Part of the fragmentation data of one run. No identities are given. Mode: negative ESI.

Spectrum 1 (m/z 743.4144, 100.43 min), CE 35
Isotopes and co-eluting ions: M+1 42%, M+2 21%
(277.304 0.11); (279.221 0.06); (412.286 0.43); (413.412 0.06); (429.341 0.04); (447.280 0.05); (505.418 0.02); (507.453 0.18); (537.449 0.02); (597.622 0.15); (656.909 0.03); (659.636 0.04); (697.746 0.06); (699.366 0.03); (707.208 1.00); (707.887 0.03); (710.653 0.03); (724.907 0.08); (725.768 0.03)

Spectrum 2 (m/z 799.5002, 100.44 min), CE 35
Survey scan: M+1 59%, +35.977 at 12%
(311.328 0.03); (413.360 0.37); (431.374 0.22); (487.429 1.00); (505.358 0.89); (579.450 0.02); (639.552 0.07); (707.586 0.39); (725.520 0.58); (753.541 0.03)

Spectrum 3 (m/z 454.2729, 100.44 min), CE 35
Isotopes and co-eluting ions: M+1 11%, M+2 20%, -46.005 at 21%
(407.423 0.08); (408.372 1.00); (435.423 0.03); (436.124 0.04)

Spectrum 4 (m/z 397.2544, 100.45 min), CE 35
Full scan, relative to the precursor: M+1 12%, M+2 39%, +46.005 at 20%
(126.988 0.02); (130.998 0.04); (137.059 0.02); (192.989 0.02); (194.936 0.10); (243.252 0.02); (251.202 0.11); (263.251 0.05); (265.102 0.05); (267.999 0.07); (269.310 0.03); (279.132 0.09); (281.167 0.08); (297.223 0.05); (313.130 0.14); (324.779 0.08); (327.059 0.03); (343.389 1.00); (350.914 0.18); (353.174 0.47); (354.439 0.03); (355.320 0.08); (356.178 0.04); (359.371 0.05); (361.230 0.25); (363.405 0.05); (367.675 0.06); (369.204 0.11); (377.273 0.11); (377.884 0.03); (379.304 0.68); (380.347 0.04); (382.280 0.05); (391.034 0.02)

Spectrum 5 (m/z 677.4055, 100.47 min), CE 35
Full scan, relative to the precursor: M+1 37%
(265.150 0.03); (277.149 0.06); (309.261 0.05); (323.391 0.06); (339.274 0.04); (340.118 0.04); (381.256 0.03); (435.355 0.05); (437.861 0.02); (451.729 0.02); (461.159 0.08); (467.472 0.04); (479.455 0.08); (495.458 0.11); (497.406 0.02); (507.480 0.02); (511.158 0.11); (515.524 0.03); (537.497 0.29); (555.383 0.55); (557.547 0.02); (571.260 0.05); (587.292 0.04); (589.098 0.05); (590.604 0.05); (593.096 0.03); (595.415 0.13); (613.319 0.67); (615.691 0.09); (618.391 0.04); (631.296 1.00); (633.565 0.03); (637.041 0.03); (641.518 0.03); (658.687 0.09); (659.798 0.16)

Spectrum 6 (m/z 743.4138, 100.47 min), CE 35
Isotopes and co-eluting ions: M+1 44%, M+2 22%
(211.256 0.02); (253.047 0.04); (277.274 0.16); (341.318 0.02); (389.316 0.03); (405.269 0.04); (406.707 0.04); (412.398 0.42); (413.282 0.16); (415.252 0.02); (419.504 0.04); (429.146 0.05); (445.319 0.08); (447.494 0.09); (453.137 0.03); (463.764 0.03); (467.417 0.02); (476.260 0.03); (507.277 0.16); (579.820 0.06); (591.388 0.02); (597.659 0.59); (611.473 0.06); (628.549 0.02); (653.795 0.02); (655.482 0.02); (657.016 0.04); (669.347 0.04); (695.888 0.03); (697.240 0.09); (698.017 0.02); (699.414 0.13); (707.229 1.00); (711.735 0.02); (725.098 0.13); (725.848 0.04)

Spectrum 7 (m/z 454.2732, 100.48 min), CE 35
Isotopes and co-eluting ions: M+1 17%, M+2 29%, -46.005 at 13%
(407.493 0.10); (408.443 1.00); (435.415 0.04); (436.265 0.04)

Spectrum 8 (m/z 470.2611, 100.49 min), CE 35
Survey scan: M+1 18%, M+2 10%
(214.928 0.02); (339.349 0.03); (340.285 0.03); (357.160 0.03); (367.325 0.02); (408.202 0.02); (410.660 0.02); (426.219 1.00); (427.370 0.05); (428.322 0.02); (434.316 0.02); (450.101 0.02); (451.319 0.28); (452.395 0.36); (453.510 0.02); (455.292 0.13)

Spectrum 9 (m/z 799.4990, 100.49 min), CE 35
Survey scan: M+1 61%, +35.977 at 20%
(413.371 0.26); (431.455 0.12); (487.377 0.37); (505.324 0.48); (579.489 0.04); (639.495 0.11); (663.549 0.02); (707.515 0.62); (709.481 0.02); (725.597 1.00); (752.570 0.05); (753.458 0.02); (781.628 0.03)

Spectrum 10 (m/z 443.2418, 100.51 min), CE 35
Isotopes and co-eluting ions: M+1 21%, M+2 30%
(145.090 0.04); (175.210 0.07); (191.229 0.04); (193.080 0.07); (208.952 0.06); (222.144 0.12); (224.890 0.06); (233.285 0.04); (259.272 0.09); (277.112 0.10); (293.316 0.11); (301.167 0.05); (329.030 0.06); (335.277 0.05); (353.360 0.22); (367.714 0.04); (373.903 0.04); (375.027 0.05); (381.389 0.04); (386.720 0.10); (387.389 1.00); (388.441 0.10); (389.464 0.15); (397.031 0.10); (398.395 0.08); (399.227 0.19); (401.232 0.09); (407.384 0.45); (408.445 0.04); (413.405 0.04); (414.258 0.03); (415.845 0.05); (424.728 0.23); (425.483 0.20); (428.467 0.12); (437.804 0.03)

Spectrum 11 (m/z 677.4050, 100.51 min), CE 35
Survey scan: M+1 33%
(225.269 0.10); (311.193 0.11); (329.165 0.04); (341.369 0.07); (359.389 0.03); (377.088 0.06); (381.349 0.07); (441.138 0.07); (443.159 0.06); (455.280 0.04); (491.458 0.04); (494.494 0.06); (497.450 0.03); (511.219 0.08); (514.940 0.14); (520.890 0.06); (537.315 0.33); (537.980 0.05); (551.477 0.10); (555.474 0.37); (576.718 0.04); (593.156 0.06); (597.793 0.05); (609.730 0.08); (613.225 0.60); (614.545 0.07); (615.951 0.23); (617.051 0.06); (621.595 0.08); (623.608 0.09); (631.438 1.00); (632.949 0.10); (633.725 0.10); (639.202 0.15); (641.560 0.05); (659.547 0.41)

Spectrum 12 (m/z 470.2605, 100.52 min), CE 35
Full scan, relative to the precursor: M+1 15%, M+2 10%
(337.081 0.06); (353.083 0.02); (379.699 0.04); (395.376 0.06); (396.702 0.02); (409.472 0.03); (426.234 1.00); (451.318 0.49); (452.353 0.31); (453.345 0.05); (455.427 0.07)

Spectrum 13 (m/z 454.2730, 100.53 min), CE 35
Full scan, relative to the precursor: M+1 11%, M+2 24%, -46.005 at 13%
(271.302 0.03); (407.364 0.21); (408.440 1.00); (435.248 0.04); (436.055 0.09)

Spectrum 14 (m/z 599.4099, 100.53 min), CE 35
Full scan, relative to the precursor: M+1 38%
(287.269 0.05); (327.333 0.08); (417.502 0.04); (439.386 0.03); (497.443 0.03); (521.473 0.03); (523.439 0.10); (537.633 0.06); (541.541 0.07); (545.479 0.04); (547.570 0.02); (555.600 0.03); (563.366 0.58); (581.528 1.00)

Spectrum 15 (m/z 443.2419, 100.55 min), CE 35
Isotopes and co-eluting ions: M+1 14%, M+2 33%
(126.071 0.02); (169.180 0.03); (172.829 0.02); (194.993 0.04); (201.192 0.17); (209.156 0.02); (277.230 0.04); (293.181 0.13); (296.205 0.04); (299.319 0.02); (311.025 0.03); (314.207 0.07); (317.036 0.05); (318.313 0.03); (331.285 0.04); (335.378 0.12); (337.340 0.04); (339.077 0.10); (343.196 0.03); (353.406 0.34); (355.210 0.15); (356.316 0.05); (359.161 0.08); (380.715 0.16); (382.418 0.04); (385.285 0.03); (387.431 0.79); (390.388 0.03); (397.393 0.08); (407.450 1.00); (408.458 0.05); (409.313 0.07); (415.372 0.09); (423.494 0.03); (424.493 0.27); (425.326 0.66)

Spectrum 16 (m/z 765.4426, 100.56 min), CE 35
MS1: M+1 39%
(719.329 1.00)

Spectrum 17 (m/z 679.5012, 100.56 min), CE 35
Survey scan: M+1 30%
(272.212 0.04); (331.201 0.02); (447.514 0.03); (495.369 0.03); (517.699 0.05); (520.900 0.03); (557.347 0.03); (561.341 0.04); (573.386 0.02); (593.404 0.03); (605.337 0.05); (609.295 0.03); (615.078 0.02); (617.958 0.06); (619.935 0.07); (625.455 0.07); (633.201 0.15); (635.229 1.00); (635.941 0.03); (643.788 0.08); (661.248 0.12); (662.023 0.06); (663.881 0.03); (673.145 0.03)

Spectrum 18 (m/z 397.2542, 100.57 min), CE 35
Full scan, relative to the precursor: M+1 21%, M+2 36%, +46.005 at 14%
(157.074 0.02); (181.110 0.03); (194.961 0.06); (201.108 0.08); (212.816 0.02); (231.087 0.04); (251.317 0.05); (283.149 0.06); (285.242 0.03); (307.134 0.04); (310.034 0.02); (325.382 0.64); (329.167 0.08); (343.374 0.97); (349.010 0.02); (351.426 0.58); (353.180 0.83); (354.176 0.06); (355.070 0.06); (359.052 0.08); (361.099 0.16); (363.412 0.05); (377.374 0.24); (379.313 1.00); (380.110 0.02)

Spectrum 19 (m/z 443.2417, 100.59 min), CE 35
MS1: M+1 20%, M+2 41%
(135.970 0.05); (142.940 0.05); (171.170 0.11); (214.854 0.07); (241.150 0.16); (243.260 0.05); (253.112 0.05); (267.180 0.05); (271.152 0.13); (275.198 0.05); (277.284 0.07); (293.025 0.17); (303.210 0.05); (307.285 0.09); (313.229 0.05); (317.166 0.07); (323.401 0.05); (324.178 0.10); (332.985 0.05); (335.220 0.13); (336.700 0.10); (341.282 0.11); (369.263 0.08); (381.457 0.21); (382.274 0.10); (387.470 1.00); (389.152 0.46); (396.824 0.12); (399.402 0.29); (407.389 0.98); (408.455 0.08); (409.408 0.05); (413.328 0.07); (415.105 0.14); (424.368 0.43); (425.319 0.48)

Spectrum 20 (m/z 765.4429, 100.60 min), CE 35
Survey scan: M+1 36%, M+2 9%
(719.424 1.00)

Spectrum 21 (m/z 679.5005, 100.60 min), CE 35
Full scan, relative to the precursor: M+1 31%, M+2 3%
(225.207 0.08); (253.176 0.04); (271.256 1.00); (291.336 0.02); (367.235 0.03); (395.240 0.02); (499.597 0.02); (577.619 0.02); (597.479 0.03); (605.242 0.19); (617.519 0.03); (625.865 0.03); (633.704 0.03); (635.313 0.32); (640.977 0.04); (643.647 0.08); (651.152 0.02); (661.533 0.11)

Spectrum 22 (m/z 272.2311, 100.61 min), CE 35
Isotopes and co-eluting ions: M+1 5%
(225.241 1.00); (226.227 0.61); (253.245 0.03); (254.324 0.02)

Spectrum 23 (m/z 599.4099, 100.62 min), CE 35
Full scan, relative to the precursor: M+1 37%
(311.063 0.02); (327.365 0.08); (363.263 0.04); (389.473 0.04); (415.317 0.03); (419.345 0.03); (439.401 0.03); (515.464 0.04); (523.403 0.10); (527.471 0.02); (541.658 0.05); (554.915 0.03); (563.440 0.62); (581.485 1.00); (583.423 0.02); (584.595 0.07)

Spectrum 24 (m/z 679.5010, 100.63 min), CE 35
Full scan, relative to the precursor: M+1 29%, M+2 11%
(239.133 0.03); (271.321 1.00); (331.169 0.02); (447.183 0.02); (489.747 0.03); (557.166 0.03); (583.595 0.03); (591.672 0.04); (594.943 0.04); (605.807 0.03); (619.695 0.04); (622.860 0.03); (624.681 0.02); (632.753 0.02); (633.633 0.07); (635.323 0.78); (636.546 0.02); (660.553 0.03); (661.487 0.08)

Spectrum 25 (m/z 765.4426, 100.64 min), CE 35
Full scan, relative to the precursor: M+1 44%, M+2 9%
(719.316 1.00)

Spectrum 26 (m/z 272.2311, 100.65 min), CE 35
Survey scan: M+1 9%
(225.247 0.74); (226.241 1.00); (253.238 0.02); (254.241 0.03)

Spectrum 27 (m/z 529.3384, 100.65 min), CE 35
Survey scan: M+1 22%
(256.128 0.02); (275.060 0.06); (297.162 0.02); (341.374 0.08); (347.393 0.05); (374.069 0.09); (386.073 0.03); (422.990 0.03); (433.092 0.03); (437.754 0.03); (441.498 0.06); (446.380 0.06); (461.736 0.03); (467.789 0.03); (469.361 0.03); (470.919 0.05); (483.452 0.04); (485.344 0.08); (493.691 0.02); (494.329 0.16); (509.308 0.04); (511.276 1.00); (512.184 0.19); (514.261 0.08); (523.119 0.03)

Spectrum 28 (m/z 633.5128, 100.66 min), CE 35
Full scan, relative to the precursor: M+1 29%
(226.924 0.03); (235.135 0.03); (319.147 0.05); (325.368 0.02); (339.220 0.02); (378.194 0.03); (387.721 0.03); (409.008 0.04); (461.486 0.02); (491.127 0.03); (497.696 0.04); (519.628 0.02); (535.299 0.02); (543.585 0.04); (547.385 0.04); (549.463 0.08); (561.555 0.07); (565.425 0.03); (579.562 0.05); (587.413 0.10); (589.681 0.04); (595.234 0.04); (597.427 1.00); (601.420 0.09); (605.467 0.04); (615.338 0.13); (616.447 0.25)

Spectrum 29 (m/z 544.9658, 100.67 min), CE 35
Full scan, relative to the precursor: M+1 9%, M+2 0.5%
(481.039 1.00); (499.397 0.03)

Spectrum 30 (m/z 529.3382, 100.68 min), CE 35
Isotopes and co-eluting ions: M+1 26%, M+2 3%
(167.091 0.04); (261.071 0.03); (267.028 0.06); (280.316 0.03); (297.296 0.05); (320.385 0.02); (393.380 0.03); (398.843 0.03); (431.399 0.05); (443.195 0.04); (449.809 0.04); (457.740 0.03); (469.424 0.04); (472.370 0.04); (491.346 0.06); (494.122 0.10); (501.530 0.05); (502.509 0.06); (509.168 0.08); (511.352 1.00); (512.463 0.31); (514.325 0.20); (520.972 0.02); (525.314 0.08)

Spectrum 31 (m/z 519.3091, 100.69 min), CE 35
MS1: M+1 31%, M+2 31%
(263.114 0.03); (265.081 0.19); (457.785 0.03); (463.434 0.03); (465.454 0.08); (475.399 0.27); (476.409 0.10); (501.464 1.00); (502.492 0.31); (503.471 0.33); (504.432 0.16)

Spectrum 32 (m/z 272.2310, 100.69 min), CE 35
(225.224 0.65); (226.223 1.00); (254.317 0.03)

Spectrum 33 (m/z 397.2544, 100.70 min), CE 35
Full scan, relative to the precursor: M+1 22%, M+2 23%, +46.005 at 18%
(130.973 0.03); (135.005 0.05); (179.003 0.02); (187.123 0.03); (194.840 0.08); (212.932 0.06); (215.094 0.03); (225.255 0.05); (246.880 0.03); (251.150 0.03); (253.287 0.12); (279.305 0.08); (289.352 0.06); (305.106 0.04); (310.914 0.03); (315.702 0.12); (317.215 0.04); (320.727 0.03); (329.273 0.10); (339.261 0.10); (343.308 0.69); (353.315 1.00); (359.296 0.04); (361.285 0.17); (365.405 0.03); (369.841 0.08); (377.288 0.20); (379.024 0.70); (381.355 0.10)

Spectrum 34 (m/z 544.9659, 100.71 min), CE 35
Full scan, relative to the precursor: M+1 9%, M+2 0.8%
(481.118 1.00); (499.326 0.03)

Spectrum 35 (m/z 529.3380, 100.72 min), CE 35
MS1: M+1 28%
(176.224 0.05); (227.077 0.11); (234.947 0.09); (241.764 0.04); (251.132 0.05); (273.060 0.05); (276.277 0.04); (279.072 0.08); (331.275 0.03); (337.342 0.02); (366.976 0.04); (372.848 0.12); (381.036 0.06); (412.118 0.04); (423.225 0.03); (425.491 0.08); (443.035 0.07); (444.279 0.03); (448.291 0.14); (449.380 0.06); (455.663 0.04); (457.542 0.06); (465.412 0.07); (473.303 0.07); (479.581 0.05); (482.783 0.04); (485.456 0.30); (499.421 0.04); (502.427 0.08); (509.765 0.04); (511.305 1.00); (512.247 0.26); (513.468 0.13); (514.787 0.16)

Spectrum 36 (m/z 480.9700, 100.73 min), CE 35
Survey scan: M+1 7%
(168.967 0.28); (218.983 0.33); (231.029 0.08); (279.304 0.02); (281.030 1.00); (281.924 0.04); (283.340 0.02); (322.938 0.03); (331.038 0.63); (411.976 0.02); (416.952 0.05); (418.769 0.04); (434.342 0.12); (435.489 0.09); (436.409 0.06); (437.463 0.03); (445.451 0.04); (447.362 0.03); (449.342 0.11); (451.186 0.02); (460.875 0.02); (462.264 0.08); (463.413 0.14); (478.126 0.03)

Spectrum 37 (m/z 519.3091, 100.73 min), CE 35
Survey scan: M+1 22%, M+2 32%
(265.068 0.10); (463.454 0.04); (465.299 0.14); (473.414 0.02); (475.372 0.42); (476.444 0.13); (501.460 1.00); (502.526 0.32); (503.482 0.39); (504.515 0.14)

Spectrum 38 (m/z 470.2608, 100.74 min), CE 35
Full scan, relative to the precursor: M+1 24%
(316.280 0.02); (396.374 0.03); (407.370 0.04); (412.196 0.02); (416.003 0.03); (426.166 1.00); (427.041 0.03); (441.521 0.02); (451.339 0.36); (452.299 0.27); (453.407 0.03); (455.396 0.02)

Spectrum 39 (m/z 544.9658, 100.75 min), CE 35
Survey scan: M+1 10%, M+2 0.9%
(481.017 1.00); (499.117 0.03); (500.291 0.02)

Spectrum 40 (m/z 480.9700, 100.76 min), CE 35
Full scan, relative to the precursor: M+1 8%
(169.022 0.36); (200.162 0.07); (219.015 0.22); (220.093 0.03); (231.085 0.08); (261.883 0.02); (269.082 0.03); (279.343 0.06); (280.995 1.00); (281.966 0.04); (283.297 0.02); (316.266 0.02); (331.132 0.75); (332.141 0.03); (343.411 0.02); (369.279 0.05); (394.290 0.02); (395.426 0.05); (397.167 0.03); (400.962 0.03); (403.409 0.02); (412.255 0.04); (417.298 0.03); (419.239 0.03); (434.458 0.41); (435.288 0.14); (436.670 0.11); (437.455 0.12); (443.023 0.02); (449.435 0.19); (453.287 0.02); (462.808 0.07); (463.472 0.35); (464.818 0.03); (466.298 0.02)

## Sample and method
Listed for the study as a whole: Petroselinum crispum, blank sample
MS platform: LTQ-FT (Thermo Fisher Scientific)
Sample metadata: tissue: shoot; cultivar: Paramount; organism: Petroselinum crispum
Title: LC-MS analysis of parsley
Accession: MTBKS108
